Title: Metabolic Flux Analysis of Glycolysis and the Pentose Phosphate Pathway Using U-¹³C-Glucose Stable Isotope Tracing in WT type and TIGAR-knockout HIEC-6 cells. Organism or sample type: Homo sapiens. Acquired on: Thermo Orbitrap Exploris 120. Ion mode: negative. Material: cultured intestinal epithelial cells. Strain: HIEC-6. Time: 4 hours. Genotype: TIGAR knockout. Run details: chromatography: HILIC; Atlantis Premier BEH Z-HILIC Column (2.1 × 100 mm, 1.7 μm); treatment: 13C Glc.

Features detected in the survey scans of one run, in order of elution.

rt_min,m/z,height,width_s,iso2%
8.26,136.8917,1.5e6,1,-
8.26,158.9391,9.2e5,1,-
8.26,114.9341,5.7e5,2,-
8.27,191.9838,3.0e5,7,-
8.28,158.9391,9.6e5,2,-
8.28,99.9257,2.8e5,6,-
8.28,229.9298,2.5e5,139,-
8.29,168.9894,7.2e5,5,-
8.29,141.0169,9.2e5,4,-
8.31,158.9391,9.7e5,4,-
8.32,135.8949,5.9e5,2,-
8.33,141.0169,9.2e5,2,-
8.33,118.9269,3.7e5,7,-
8.33,176.8953,3.6e5,2,-
8.33,135.8948,6.2e5,2,-
8.33,201.0255,2.0e5,21,-
8.33,101.0608,1.8e5,41,-
8.34,136.8917,1.7e6,3,-
8.34,116.9725,2.6e5,1,-
8.36,141.0169,8.7e5,1,-
8.37,192.9114,4.7e5,3,-
8.37,195.9058,1.2e6,1,-
8.38,158.9391,9.7e5,4,-
8.38,223.0283,8.8e5,36,-
8.38,118.9183,1.9e5,17,-
8.39,141.0169,9.1e5,4,-
8.39,192.9114,4.2e5,2,-
8.40,117.9287,1.3e6,7,-
8.40,191.9839,2.6e5,7,-
8.41,176.8953,3.4e5,5,-
8.41,136.8917,1.6e6,2,-
8.41,118.9183,2.1e5,2,-
8.42,101.0608,1.8e5,6,-
8.42,114.9341,5.9e5,5,-
8.43,136.8917,1.7e6,2,-
8.43,195.9058,1.3e6,22,-
8.43,135.8948,6.4e5,4,-
8.44,168.9893,7.3e5,2,-
8.44,217.8539,6.9e5,24,-
8.44,99.9257,2.5e5,5,-
8.46,168.9894,7.1e5,3,-
8.47,118.9182,2.1e5,3,-
8.48,135.8948,6.4e5,3,-
8.48,119.9470,1.8e5,4,-
8.49,158.9391,9.4e5,5,-
8.49,99.9257,2.4e5,2,-
8.49,136.8917,1.8e6,3,-
8.50,168.9893,8.1e5,4,-
8.50,176.8953,2.9e5,4,-
8.50,192.9114,3.6e5,4,-
8.50,211.9292,1.9e5,3,-
8.51,132.9002,3.2e5,23,-
8.51,116.9725,2.7e5,3,-
8.51,158.9391,9.1e5,4,-
8.52,223.0284,1.0e6,10,-
8.52,98.9490,1.8e5,6,-
8.53,141.0169,8.3e5,4,-
8.53,135.8948,6.2e5,4,-
8.54,136.8917,1.7e6,3,-
8.54,118.9183,2.8e5,3,-
8.55,120.0316,1.7e5,2,-
8.56,118.9269,3.2e5,13,-
8.56,118.9182,2.7e5,1,-
8.56,176.8953,2.7e5,4,-
8.56,119.9470,2.1e5,4,-
8.57,136.8917,1.7e6,1,-
8.57,168.9893,8.0e5,2,-
8.57,271.9404,2.1e5,133,-
8.58,158.9391,8.9e5,2,-
8.58,192.9114,3.0e5,2,-
8.58,116.9725,2.5e5,1,-
8.59,141.0169,8.6e5,4,-
8.61,158.9391,9.5e5,3,-
8.61,135.8948,6.6e5,3,-
8.61,136.8917,1.7e6,5,-
8.61,132.9001,2.8e5,1,-
8.61,85.0043,1.8e5,28,-
8.63,168.9894,8.1e5,5,-
8.63,192.9114,3.2e5,2,-
8.63,99.9257,2.6e5,9,-
8.64,118.9183,3.5e5,5,-
8.64,116.9725,2.3e5,6,-
8.66,158.9391,9.6e5,3,-
8.66,141.0169,7.7e5,1,-
8.67,168.9893,8.6e5,4,-
8.67,192.9114,3.0e5,4,-
8.68,135.8948,6.4e5,3,-
8.68,73.0295,2.3e5,140,-
8.69,159.9392,1.7e5,66,-
8.69,136.8917,1.7e6,1,-
8.69,117.9287,1.2e6,18,-
8.69,158.9391,9.5e5,1,-
8.69,141.0169,8.3e5,4,-
8.69,99.9257,2.4e5,5,-
8.69,161.9136,2.2e5,6,-
8.69,101.0608,1.9e5,8,-
8.69,146.9660,1.9e5,17,-
8.70,223.0284,1.2e6,11,-
8.70,163.8403,2.0e5,11,-
8.71,136.8917,1.7e6,1,-
8.71,118.9182,3.3e5,1,-
8.71,137.8919,2.5e5,8,-
8.71,161.9136,2.1e5,3,-
8.72,119.9470,2.3e5,10,-
8.72,135.8948,6.0e5,1,-
8.72,132.9005,2.4e5,2,-
8.73,136.8917,1.8e6,2,-
8.73,158.9391,1.0e6,4,-
8.73,137.8918,2.3e5,2,-
8.73,176.8952,2.1e5,4,-
8.74,159.9392,1.8e5,3,-
8.74,168.9893,8.9e5,1,-
8.75,135.8948,6.5e5,4,-
8.76,98.9490,2.0e5,13,-
8.76,99.9257,2.4e5,3,-
8.76,146.9659,2.1e5,2,-
8.78,136.8917,1.8e6,2,-
8.78,163.8403,2.5e5,3,-
8.78,176.8953,1.9e5,10,-
8.79,165.8373,2.4e5,8,-
8.79,92.9280,1.8e5,30,-
8.80,168.9894,9.1e5,4,-
8.80,217.8539,6.3e5,16,-
8.80,160.9359,2.6e5,1,-
8.81,141.0169,8.1e5,7,-
8.81,119.9470,2.5e5,2,-
8.81,101.0608,2.1e5,10,-
8.81,118.9269,3.1e5,7,-
8.82,136.8917,1.8e6,2,-
8.82,158.9391,1.0e6,3,-
8.82,135.8948,6.7e5,4,-
8.82,132.9002,3.3e5,10,-
8.83,92.9280,1.7e5,2,-
8.84,161.9136,2.3e5,7,-
8.85,99.9257,2.3e5,2,-
8.85,199.8510,2.0e5,3,-
8.86,168.9894,9.6e5,4,-
8.86,136.8917,1.8e6,4,-
8.86,92.9280,1.9e5,2,-
8.86,73.0295,2.1e5,5,-
8.88,141.0169,8.6e5,4,-
8.88,135.8948,6.7e5,2,-
8.88,120.0316,2.1e5,24,-
8.89,101.0608,2.1e5,6,-
8.89,154.9474,2.3e5,20,-
8.90,158.9391,1.1e6,4,-
8.90,160.9358,3.7e5,1,-
8.90,163.8403,3.4e5,8,-
8.90,92.9280,2.3e5,2,-
8.90,146.9660,2.3e5,8,-
8.91,168.9893,9.8e5,3,-
8.91,159.9392,2.1e5,10,-
8.91,141.0169,8.1e5,7,-
8.91,119.9470,2.6e5,4,-
8.92,168.9894,9.7e5,5,-
8.92,118.9269,3.2e5,5,-
8.92,161.9136,2.5e5,6,-
8.93,238.8357,2.0e5,142,-
8.93,135.8948,6.8e5,4,-
8.93,146.9659,2.5e5,2,-
8.93,73.0295,2.0e5,1,-
8.95,163.8403,3.6e5,2,-
8.95,119.9470,2.7e5,2,-
8.96,92.9280,2.1e5,3,-
8.97,73.0295,2.0e5,3,-
8.97,135.8948,6.4e5,4,-
8.97,137.8919,2.2e5,5,-
8.98,146.9659,2.6e5,2,-
8.98,159.9392,2.5e5,5,-
8.98,161.9136,2.3e5,1,-
8.99,116.9303,2.1e5,2,-
9.00,158.9391,1.1e6,3,-
9.00,118.9269,3.1e5,3,-
9.00,161.9136,2.4e5,2,-
9.01,208.8249,1.7e5,37,-
9.01,156.9210,1.7e5,31,-
9.01,101.0608,2.1e5,5,-
9.03,136.8917,1.7e6,4,-
9.03,158.9391,1.2e6,3,-
9.03,141.0169,8.0e5,1,-
9.03,137.8918,2.2e5,4,-
9.03,92.9280,1.9e5,3,-
9.03,119.9470,2.9e5,3,-
9.04,135.8948,6.4e5,2,-
9.04,161.9136,2.5e5,6,-
9.05,199.8510,1.9e5,7,-
9.05,156.9210,1.8e5,7,-
9.05,168.9893,9.6e5,2,-
9.05,159.9392,2.6e5,1,-
9.05,92.9280,1.8e5,2,-
9.06,146.9660,2.9e5,12,-
9.06,119.9470,2.8e5,5,-
9.06,99.9257,2.3e5,3,-
9.06,118.9269,3.2e5,4,-
9.07,132.9002,3.3e5,3,-
9.08,154.9474,2.7e5,13,-
9.08,209.8227,2.2e5,46,-
9.08,168.9894,9.9e5,3,-
9.08,132.9002,2.9e5,1,-
9.09,118.9269,3.1e5,2,-
